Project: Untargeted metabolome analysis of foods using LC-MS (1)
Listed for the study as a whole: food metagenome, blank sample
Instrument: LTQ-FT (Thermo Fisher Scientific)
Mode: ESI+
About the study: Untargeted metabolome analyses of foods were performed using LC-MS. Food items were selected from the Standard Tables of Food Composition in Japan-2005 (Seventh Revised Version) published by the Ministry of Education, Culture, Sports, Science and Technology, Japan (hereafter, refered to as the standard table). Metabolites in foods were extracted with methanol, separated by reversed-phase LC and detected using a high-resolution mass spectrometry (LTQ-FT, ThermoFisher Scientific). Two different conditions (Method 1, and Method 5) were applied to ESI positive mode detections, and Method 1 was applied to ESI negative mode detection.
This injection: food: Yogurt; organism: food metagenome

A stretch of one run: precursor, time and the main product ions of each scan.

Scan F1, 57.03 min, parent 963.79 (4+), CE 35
900.142; 211 | 900.931; 379 | 919.568; 279 | 934.049; 854 | 1036.766; 143 | 1037.518; 142 | 1092.792; 200 | 1137.296; 685 | 1142.506; 117 | 1195.562; 156 | 1207.521; 999 | 1378.675; 161 | 1928.517; 384 | 1942.840; 176 | 1957.769; 318 | 1958.948; 677 | 1984.471; 199 | 1992.773; 118

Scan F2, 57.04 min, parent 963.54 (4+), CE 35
898.473; 139 | 900.442; 296 | 919.475; 214 | 934.038; 460 | 984.539; 123 | 1036.976; 301 | 1137.364; 400 | 1207.359; 524 | 1891.326; 243 | 1906.462; 91 | 1924.409; 481 | 1956.474; 999 | 1961.821; 379 | 1986.526; 195 | 1988.071; 147 | 1989.143; 358 | 1999.047; 510 | 1999.994; 174

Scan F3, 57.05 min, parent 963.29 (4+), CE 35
815.018; 46 | 874.215; 46 | 919.197; 110 | 933.936; 140 | 1137.023; 67 | 1207.120; 180 | 1359.025; 41 | 1911.402; 78 | 1914.683; 999 | 1928.659; 46 | 1950.028; 221 | 1957.705; 133 | 1971.222; 52 | 1975.641; 72 | 1977.131; 184 | 1991.695; 81 | 1993.647; 127 | 1996.776; 98

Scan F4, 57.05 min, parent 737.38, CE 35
443.011; 154 | 556.294; 999 | 701.405; 55 | 719.183; 48

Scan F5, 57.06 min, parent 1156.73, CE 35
491.412; 88 | 583.367; 111 | 701.770; 89 | 764.921; 178 | 840.566; 341 | 841.220; 104 | 842.086; 70 | 842.701; 152 | 962.287; 384 | 1016.172; 50 | 1093.522; 999 | 1120.342; 158

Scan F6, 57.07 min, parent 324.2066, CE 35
268.122; 999

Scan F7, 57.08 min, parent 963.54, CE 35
459.367; 52 | 626.595; 67 | 633.067; 94 | 672.528; 61 | 742.385; 144 | 748.254; 54 | 862.700; 55 | 865.395; 51 | 880.315; 112 | 898.778; 108 | 900.405; 416 | 901.166; 134 | 919.420; 332 | 921.699; 145 | 934.044; 999 | 936.092; 68 | 938.696; 76 | 941.136; 85

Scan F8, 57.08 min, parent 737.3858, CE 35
443.231; 51 | 518.523; 50 | 555.726; 177 | 556.329; 999 | 690.707; 42

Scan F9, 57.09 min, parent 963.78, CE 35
441.479; 79 | 548.096; 82 | 711.476; 101 | 863.076; 95 | 878.083; 114 | 882.048; 188 | 886.884; 75 | 894.852; 83 | 898.605; 134 | 900.859; 482 | 905.732; 222 | 910.053; 93 | 919.367; 450 | 919.970; 227 | 928.828; 230 | 933.994; 999 | 934.778; 100 | 952.285; 159

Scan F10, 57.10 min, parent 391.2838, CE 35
139.015; 160 | 140.921; 124 | 149.064; 999 | 150.038; 584 | 167.097; 137 | 167.877; 108 | 181.163; 111 | 248.967; 110 | 261.125; 451 | 267.038; 101 | 279.005; 219 | 280.005; 261 | 325.203; 243 | 343.149; 269 | 357.014; 173 | 361.213; 105 | 374.388; 350 | 375.171; 310

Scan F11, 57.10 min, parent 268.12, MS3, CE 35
212.076; 999 | 252.176; 72

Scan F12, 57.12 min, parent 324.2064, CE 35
268.166; 999

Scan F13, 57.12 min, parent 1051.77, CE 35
294.288; 41 | 418.114; 291 | 611.428; 70 | 714.632; 222 | 879.533; 80 | 888.582; 48 | 1015.490; 199 | 1023.492; 772 | 1030.042; 999 | 1031.136; 311

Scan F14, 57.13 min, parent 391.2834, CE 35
149.080; 999 | 150.052; 511 | 167.034; 624 | 167.891; 219 | 207.169; 259 | 232.158; 148 | 259.958; 164 | 260.927; 557 | 261.891; 339 | 262.997; 155 | 278.970; 660 | 280.063; 778 | 325.284; 197 | 342.935; 608 | 350.861; 153 | 356.853; 849 | 374.086; 186 | 374.914; 184

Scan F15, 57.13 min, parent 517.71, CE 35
377.410; 354 | 397.781; 182 | 404.058; 165 | 419.182; 160 | 424.099; 179 | 431.070; 162 | 438.377; 311 | 442.853; 312 | 443.457; 275 | 452.299; 190 | 469.545; 408 | 470.962; 275 | 488.166; 252 | 495.603; 373 | 499.370; 999 | 501.302; 383 | 502.907; 633 | 509.496; 331

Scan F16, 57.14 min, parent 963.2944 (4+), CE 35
933.971; 99 | 1037.051; 48 | 1094.621; 74 | 1137.299; 127 | 1195.296; 87 | 1207.070; 180 | 1244.576; 63 | 1875.923; 49 | 1918.627; 155 | 1947.746; 70 | 1955.423; 54 | 1973.220; 74 | 1976.563; 999 | 1978.795; 59 | 1981.453; 96 | 1989.806; 86 | 1994.315; 52 | 1998.885; 211

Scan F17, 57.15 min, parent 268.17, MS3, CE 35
212.061; 999 | 252.118; 49

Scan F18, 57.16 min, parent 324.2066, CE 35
212.007; 63 | 268.119; 999

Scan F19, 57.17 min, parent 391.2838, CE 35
112.900; 103 | 139.148; 225 | 148.931; 999 | 150.055; 604 | 195.182; 157 | 197.962; 95 | 261.135; 124 | 261.827; 100 | 279.199; 410 | 280.088; 260 | 304.298; 173 | 310.961; 166 | 341.421; 117 | 343.263; 359 | 344.098; 90 | 357.093; 446 | 374.294; 225 | 375.308; 234

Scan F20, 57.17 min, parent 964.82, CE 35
357.865; 328 | 367.284; 49 | 515.881; 121 | 548.515; 210 | 625.412; 128 | 692.546; 470 | 734.585; 113 | 742.575; 159 | 804.123; 999 | 808.704; 131 | 821.634; 198 | 825.277; 840 | 892.802; 106 | 905.791; 261 | 907.687; 313 | 919.520; 89 | 930.195; 310 | 934.875; 923

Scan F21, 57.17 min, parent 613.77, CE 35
170.964; 101 | 325.723; 128 | 382.656; 216 | 387.212; 349 | 439.783; 152 | 448.516; 195 | 484.267; 498 | 508.126; 254 | 516.118; 297 | 542.381; 280 | 559.665; 362 | 567.118; 181 | 569.262; 510 | 577.925; 290 | 583.158; 839 | 593.444; 489 | 596.033; 999 | 596.820; 261

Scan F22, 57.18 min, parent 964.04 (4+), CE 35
900.534; 253 | 905.396; 159 | 906.268; 223 | 919.575; 171 | 934.377; 826 | 1037.288; 657 | 1137.647; 745 | 1195.865; 253 | 1207.664; 999 | 1245.150; 165 | 1379.036; 208 | 1950.765; 184 | 1961.459; 904 | 1966.635; 306 | 1974.207; 197 | 1990.606; 382 | 1994.687; 344 | 1998.034; 189

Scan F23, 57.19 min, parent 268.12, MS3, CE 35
212.161; 999 | 252.176; 54

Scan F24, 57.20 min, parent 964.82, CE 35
616.093; 156 | 626.515; 121 | 633.457; 165 | 723.617; 101 | 738.263; 138 | 788.131; 133 | 795.998; 121 | 797.859; 165 | 809.083; 174 | 875.014; 245 | 886.786; 193 | 900.751; 178 | 901.861; 338 | 914.784; 111 | 920.499; 703 | 921.505; 223 | 928.420; 254 | 934.916; 999

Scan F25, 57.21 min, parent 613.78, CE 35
224.962; 251 | 372.979; 518 | 399.364; 349 | 410.201; 289 | 482.574; 190 | 498.974; 212 | 516.383; 204 | 517.192; 206 | 520.337; 455 | 538.511; 302 | 547.033; 213 | 557.875; 308 | 563.711; 286 | 568.724; 498 | 579.954; 232 | 595.402; 495 | 596.357; 312 | 603.907; 999

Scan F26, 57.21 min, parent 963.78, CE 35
559.145; 83 | 577.115; 167 | 711.569; 84 | 856.324; 280 | 857.026; 508 | 863.110; 999 | 888.601; 161 | 898.688; 169 | 900.364; 277 | 919.354; 108 | 920.130; 212 | 922.190; 319 | 926.935; 913 | 932.190; 523 | 933.902; 562 | 935.371; 556 | 937.226; 227

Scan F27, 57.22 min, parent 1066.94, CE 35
419.123; 90 | 821.452; 126 | 862.977; 199 | 954.381; 81 | 1008.875; 135 | 1039.604; 999 | 1048.529; 153 | 1057.202; 278

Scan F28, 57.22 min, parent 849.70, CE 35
304.797; 417 | 342.405; 472 | 417.833; 117 | 488.442; 464 | 593.289; 432 | 657.039; 773 | 675.208; 161 | 709.226; 501 | 715.757; 478 | 729.259; 289 | 774.867; 359 | 810.966; 757 | 812.923; 999 | 831.215; 416 | 833.087; 315

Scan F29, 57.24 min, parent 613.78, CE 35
286.000; 509 | 309.114; 612 | 341.124; 297 | 372.223; 181 | 382.114; 290 | 459.841; 657 | 481.374; 588 | 489.888; 366 | 513.051; 203 | 531.150; 752 | 553.074; 349 | 557.308; 999 | 577.055; 610 | 595.132; 347

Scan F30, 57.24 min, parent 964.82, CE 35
441.432; 119 | 695.784; 97 | 731.675; 175 | 857.452; 82 | 873.215; 93 | 892.011; 164 | 895.143; 190 | 895.807; 98 | 901.194; 176 | 906.447; 286 | 920.200; 90 | 923.998; 174 | 927.700; 135 | 928.407; 95 | 934.867; 999 | 935.469; 133 | 940.499; 325 | 946.343; 86

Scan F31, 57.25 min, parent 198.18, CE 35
78.957; 173 | 80.873; 213 | 82.971; 916 | 92.991; 118 | 94.987; 257 | 97.002; 999 | 99.878; 151 | 107.034; 479 | 108.958; 113 | 110.973; 422 | 120.967; 632 | 125.034; 298 | 128.022; 444 | 135.130; 273 | 142.075; 102 | 163.123; 178 | 180.092; 486 | 181.196; 135

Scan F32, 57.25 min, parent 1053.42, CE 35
302.333; 548 | 359.001; 221 | 670.479; 427 | 735.660; 999 | 806.339; 700 | 887.456; 206 | 888.828; 416 | 1036.413; 427

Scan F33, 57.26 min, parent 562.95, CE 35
199.211; 429 | 265.100; 422 | 267.308; 427 | 321.854; 241 | 326.189; 355 | 353.053; 230 | 381.828; 235 | 387.346; 278 | 407.385; 590 | 464.997; 565 | 477.203; 666 | 503.923; 232 | 516.569; 687 | 535.024; 999 | 537.251; 263 | 544.081; 332 | 544.972; 652 | 550.808; 937

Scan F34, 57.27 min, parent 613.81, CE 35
317.309; 195 | 329.928; 123 | 382.391; 229 | 415.350; 112 | 419.358; 174 | 441.301; 163 | 455.326; 436 | 463.149; 112 | 475.339; 220 | 498.758; 715 | 522.244; 501 | 543.738; 133 | 554.749; 277 | 585.325; 570 | 590.950; 240 | 595.231; 999 | 596.864; 185 | 599.239; 267

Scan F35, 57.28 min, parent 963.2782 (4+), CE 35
933.922; 212 | 1036.778; 109 | 1136.925; 244 | 1162.342; 97 | 1195.598; 165 | 1207.133; 390 | 1887.009; 165 | 1914.666; 188 | 1918.072; 288 | 1929.142; 90 | 1944.110; 999 | 1954.028; 154 | 1977.862; 126 | 1979.486; 199 | 1981.877; 93 | 1992.497; 152 | 1993.688; 595 | 1996.062; 343

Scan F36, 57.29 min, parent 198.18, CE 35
69.070; 457 | 80.938; 411 | 84.899; 160 | 93.068; 584 | 94.992; 852 | 96.927; 999 | 99.092; 189 | 100.106; 214 | 113.904; 524 | 120.984; 867 | 123.081; 240 | 124.984; 422 | 127.903; 588 | 135.014; 238 | 151.988; 188 | 156.106; 136 | 156.978; 379 | 180.167; 951

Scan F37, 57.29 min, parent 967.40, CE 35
441.222; 66 | 466.966; 49 | 546.479; 240 | 654.878; 66 | 663.183; 77 | 801.239; 187 | 910.600; 77 | 930.492; 114 | 931.589; 122 | 936.500; 999 | 949.478; 57

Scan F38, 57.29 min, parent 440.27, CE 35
242.966; 145 | 267.057; 191 | 277.291; 92 | 308.834; 105 | 319.959; 130 | 346.403; 84 | 350.058; 411 | 353.372; 102 | 355.219; 141 | 359.035; 129 | 365.996; 100 | 367.227; 245 | 399.000; 101 | 405.361; 300 | 406.663; 132 | 411.379; 90 | 422.024; 999 | 422.655; 193

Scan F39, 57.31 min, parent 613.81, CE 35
220.215; 122 | 283.019; 51 | 372.086; 126 | 455.375; 119 | 456.859; 64 | 487.891; 65 | 515.332; 193 | 521.646; 41 | 531.653; 51 | 535.228; 47 | 553.382; 112 | 559.306; 90 | 567.013; 69 | 577.150; 999 | 594.723; 53 | 595.636; 311 | 596.536; 45 | 601.803; 391

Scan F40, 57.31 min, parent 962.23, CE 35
714.592; 164 | 757.563; 172 | 841.067; 531 | 853.773; 76 | 880.134; 162 | 881.393; 430 | 883.919; 58 | 887.259; 999 | 891.067; 95 | 896.050; 731 | 922.437; 483 | 923.483; 325 | 930.018; 85 | 931.875; 189 | 932.678; 302 | 942.108; 60 | 943.811; 139

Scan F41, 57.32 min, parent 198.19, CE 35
68.951; 166 | 71.901; 195 | 80.990; 180 | 83.000; 999 | 85.903; 180 | 93.053; 503 | 94.983; 261 | 96.964; 567 | 99.974; 198 | 106.928; 731 | 110.987; 539 | 113.938; 458 | 121.099; 470 | 124.965; 379 | 128.142; 357 | 134.979; 186 | 156.086; 349 | 180.098; 165

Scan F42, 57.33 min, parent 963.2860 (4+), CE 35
934.897; 75 | 1138.848; 42 | 1927.758; 62 | 1958.776; 165 | 1967.588; 266 | 1982.136; 103 | 1995.849; 999 | 1997.683; 543 | 1998.681; 63

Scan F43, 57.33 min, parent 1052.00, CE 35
622.646; 456 | 814.597; 67 | 1001.549; 692 | 1019.522; 154 | 1027.084; 999

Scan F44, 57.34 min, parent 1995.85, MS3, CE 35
922.355; 129 | 1873.153; 287 | 1914.334; 182 | 1915.021; 177 | 1916.381; 195 | 1920.741; 327 | 1938.214; 737 | 1950.127; 524 | 1956.099; 141 | 1968.045; 483 | 1975.786; 131 | 1977.625; 585 | 1981.441; 203 | 1983.442; 283 | 1984.062; 999 | 1987.266; 614 | 1991.257; 746 | 1992.431; 336

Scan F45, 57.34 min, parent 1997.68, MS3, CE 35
1763.575; 230 | 1950.504; 254 | 1953.896; 999 | 1965.008; 158 | 1966.769; 111 | 1967.618; 150 | 1969.306; 918 | 1972.355; 294 | 1975.156; 428 | 1977.067; 149 | 1982.103; 151 | 1983.404; 362 | 1984.206; 156 | 1986.213; 143 | 1987.168; 113 | 1989.941; 123 | 1991.112; 375 | 1994.689; 167

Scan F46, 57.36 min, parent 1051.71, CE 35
352.303; 84 | 823.706; 76 | 861.494; 999 | 929.330; 390 | 1014.803; 130

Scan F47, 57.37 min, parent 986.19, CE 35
264.954; 258 | 594.658; 82 | 610.302; 303 | 627.818; 607 | 693.922; 485 | 754.598; 833 | 776.655; 655 | 792.482; 414 | 863.884; 687 | 898.725; 210 | 914.304; 420 | 917.756; 636 | 931.728; 108 | 937.275; 228 | 964.459; 461 | 969.501; 999 | 970.161; 201

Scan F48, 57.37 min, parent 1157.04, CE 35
576.492; 716 | 626.514; 152 | 731.225; 152 | 822.543; 68 | 864.729; 613 | 899.854; 84 | 901.812; 277 | 906.690; 503 | 943.630; 144 | 990.583; 999 | 1007.738; 262 | 1010.400; 110 | 1013.721; 132 | 1030.427; 305 | 1041.917; 144 | 1072.201; 104 | 1105.488; 336 | 1142.668; 262

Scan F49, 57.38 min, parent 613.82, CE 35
255.322; 246 | 263.063; 225 | 297.100; 143 | 309.087; 123 | 414.278; 126 | 424.073; 141 | 508.501; 225 | 523.348; 999 | 531.147; 808 | 538.864; 301 | 559.225; 200 | 560.783; 508 | 568.900; 439 | 572.987; 102 | 577.358; 487 | 586.879; 530 | 595.362; 912 | 596.507; 259

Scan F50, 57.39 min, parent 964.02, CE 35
633.252; 86 | 672.616; 120 | 743.583; 96 | 830.517; 119 | 855.485; 91 | 865.249; 105 | 900.790; 540 | 905.939; 225 | 910.924; 90 | 913.083; 150 | 914.597; 86 | 919.272; 548 | 919.993; 293 | 921.130; 186 | 934.193; 999 | 935.036; 247 | 935.822; 125 | 938.209; 141

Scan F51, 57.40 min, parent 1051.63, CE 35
275.757; 111 | 696.477; 212 | 930.008; 236 | 935.642; 716 | 993.211; 190 | 1032.239; 999 | 1033.694; 207

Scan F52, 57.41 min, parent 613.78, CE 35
323.207; 348 | 451.415; 188 | 454.187; 383 | 479.175; 559 | 498.402; 560 | 506.332; 364 | 517.422; 560 | 520.173; 331 | 527.944; 435 | 531.357; 785 | 533.078; 354 | 537.073; 614 | 551.792; 741 | 585.992; 606 | 595.241; 596 | 595.963; 166 | 604.657; 557 | 605.416; 999

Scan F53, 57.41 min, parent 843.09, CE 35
320.890; 72 | 644.051; 999 | 760.776; 94 | 765.073; 80 | 789.109; 353 | 796.258; 72 | 825.678; 395 | 827.618; 582 | 828.800; 94 | 830.443; 558

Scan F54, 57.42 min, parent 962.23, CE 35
438.308; 159 | 721.612; 123 | 733.404; 130 | 791.790; 233 | 800.093; 876 | 853.045; 988 | 885.436; 999 | 942.634; 579 | 943.516; 288

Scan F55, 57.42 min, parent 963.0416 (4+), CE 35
900.321; 132 | 919.422; 123 | 934.146; 390 | 1036.851; 229 | 1094.668; 91 | 1137.421; 338 | 1207.416; 361 | 1378.875; 111 | 1921.622; 107 | 1954.928; 999 | 1969.282; 97 | 1971.961; 94 | 1977.765; 234 | 1988.286; 266 | 1996.396; 108 | 1997.612; 344 | 1998.343; 162 | 1999.421; 186

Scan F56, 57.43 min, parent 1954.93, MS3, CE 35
1831.667; 214 | 1835.228; 289 | 1885.431; 843 | 1888.768; 999 | 1895.722; 917 | 1904.649; 616 | 1907.578; 859 | 1908.459; 352 | 1909.358; 239 | 1914.692; 448 | 1915.638; 193 | 1919.420; 942 | 1921.016; 205 | 1926.893; 227 | 1940.373; 487 | 1942.916; 289 | 1946.549; 613 | 1952.278; 891

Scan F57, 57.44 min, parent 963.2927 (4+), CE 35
900.439; 417 | 933.855; 816 | 1036.944; 509 | 1091.529; 358 | 1137.290; 593 | 1195.358; 346 | 1206.839; 597 | 1207.495; 378 | 1927.442; 476 | 1937.062; 494 | 1950.605; 420 | 1957.853; 999 | 1966.906; 801 | 1978.563; 737 | 1983.861; 640 | 1985.113; 499 | 1986.444; 387 | 1997.777; 702

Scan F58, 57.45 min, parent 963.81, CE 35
625.354; 75 | 672.911; 48 | 731.126; 52 | 738.148; 65 | 797.369; 246 | 853.895; 61 | 862.761; 51 | 877.543; 198 | 898.745; 62 | 900.256; 331 | 901.022; 128 | 902.702; 45 | 913.590; 89 | 919.305; 143 | 925.087; 44 | 934.172; 999 | 935.375; 72 | 940.139; 49

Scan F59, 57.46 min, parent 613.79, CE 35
387.153; 320 | 415.207; 214 | 473.577; 82 | 483.231; 999 | 522.204; 322 | 531.544; 99 | 565.228; 741 | 594.865; 298 | 595.522; 284 | 596.451; 170

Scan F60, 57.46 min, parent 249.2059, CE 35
116.911; 99 | 172.967; 999 | 174.869; 123 | 193.172; 51 | 231.065; 91

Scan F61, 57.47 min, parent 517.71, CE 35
239.195; 64 | 343.146; 63 | 357.154; 109 | 383.305; 95 | 384.881; 67 | 419.331; 94 | 425.334; 168 | 428.725; 146 | 455.399; 160 | 463.187; 174 | 470.757; 187 | 476.289; 52 | 478.768; 70 | 481.189; 369 | 482.242; 129 | 489.799; 56 | 499.357; 999 | 500.497; 172

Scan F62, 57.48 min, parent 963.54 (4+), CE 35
900.438; 186 | 919.501; 114 | 933.719; 164 | 1037.156; 183 | 1137.158; 119 | 1137.763; 72 | 1206.974; 274 | 1913.646; 67 | 1928.254; 101 | 1950.466; 999 | 1956.406; 555 | 1959.691; 992 | 1964.445; 114 | 1987.323; 65 | 1990.840; 935 | 1992.745; 192 | 1996.218; 217 | 1999.250; 274

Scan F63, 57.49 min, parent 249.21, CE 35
116.875; 117 | 159.060; 47 | 172.952; 999 | 174.895; 81 | 231.076; 111

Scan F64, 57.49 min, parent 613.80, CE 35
192.040; 258 | 201.019; 186 | 406.500; 170 | 429.277; 156 | 433.437; 190 | 515.322; 403 | 517.814; 191 | 522.970; 555 | 534.277; 389 | 567.203; 179 | 568.107; 229 | 570.475; 513 | 578.163; 678 | 595.231; 134 | 596.389; 999

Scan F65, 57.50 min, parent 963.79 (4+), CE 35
900.307; 153 | 934.024; 365 | 1207.772; 227 | 1892.243; 300 | 1897.192; 218 | 1905.517; 430 | 1912.414; 126 | 1926.497; 168 | 1932.282; 359 | 1948.656; 308 | 1974.935; 180 | 1983.093; 999 | 1986.947; 173 | 1988.474; 267 | 1995.053; 583 | 1995.658; 139 | 1998.490; 497 | 1999.764; 132

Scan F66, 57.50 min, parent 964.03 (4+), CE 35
900.289; 237 | 905.601; 159 | 919.351; 234 | 934.297; 912 | 1000.844; 162 | 1037.201; 280 | 1058.435; 184 | 1137.317; 659 | 1138.122; 145 | 1151.787; 148 | 1207.633; 832 | 1378.777; 177 | 1849.276; 237 | 1951.821; 330 | 1976.095; 999 | 1978.778; 499 | 1982.166; 260 | 1995.263; 169

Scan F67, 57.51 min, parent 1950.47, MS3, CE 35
1776.356; 113 | 1884.237; 133 | 1899.686; 48 | 1931.143; 98 | 1939.080; 43 | 1941.040; 161 | 1942.725; 134 | 1947.490; 999

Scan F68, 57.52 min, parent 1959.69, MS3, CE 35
1325.166; 275 | 1825.328; 149 | 1847.028; 175 | 1851.542; 233 | 1864.516; 380 | 1872.233; 295 | 1880.557; 778 | 1881.234; 999 | 1911.934; 192 | 1916.197; 236 | 1922.440; 140 | 1924.830; 142 | 1928.573; 615 | 1933.577; 268 | 1937.251; 142 | 1939.776; 598 | 1943.937; 599 | 1947.552; 923

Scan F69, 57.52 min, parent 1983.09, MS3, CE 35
1761.146; 90 | 1822.862; 72 | 1893.068; 75 | 1915.948; 208 | 1922.288; 163 | 1929.656; 136 | 1932.422; 135 | 1946.136; 69 | 1953.329; 131 | 1958.373; 149 | 1963.003; 154 | 1963.907; 100 | 1965.581; 156 | 1972.208; 88 | 1974.391; 115 | 1976.206; 160 | 1977.138; 999 | 1978.510; 66

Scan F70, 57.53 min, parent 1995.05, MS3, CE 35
1873.059; 89 | 1907.752; 270 | 1929.814; 719 | 1938.018; 74 | 1943.820; 163 | 1947.202; 950 | 1954.289; 999 | 1965.315; 583 | 1969.175; 148 | 1972.161; 102 | 1973.266; 231 | 1974.649; 775 | 1976.162; 253 | 1977.192; 231 | 1982.983; 412 | 1986.852; 281 | 1988.913; 198 | 1992.087; 623

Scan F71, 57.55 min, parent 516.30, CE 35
439.239; 79 | 456.336; 48 | 467.796; 96 | 480.292; 639 | 498.306; 999

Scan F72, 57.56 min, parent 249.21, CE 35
114.917; 308 | 116.856; 87 | 158.927; 44 | 173.033; 999 | 174.925; 163 | 230.933; 91

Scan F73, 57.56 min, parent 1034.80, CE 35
358.244; 130 | 403.281; 354 | 442.335; 239 | 453.729; 129 | 815.400; 227 | 852.658; 99 | 917.330; 286 | 975.554; 217 | 996.530; 999

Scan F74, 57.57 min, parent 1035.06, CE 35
477.561; 238 | 686.000; 116 | 894.515; 109 | 899.232; 171 | 921.618; 200 | 974.753; 999 | 992.930; 125 | 997.542; 458 | 1006.816; 123 | 1007.871; 682 | 1009.979; 650 | 1014.242; 178 | 1016.559; 254 | 1017.289; 242
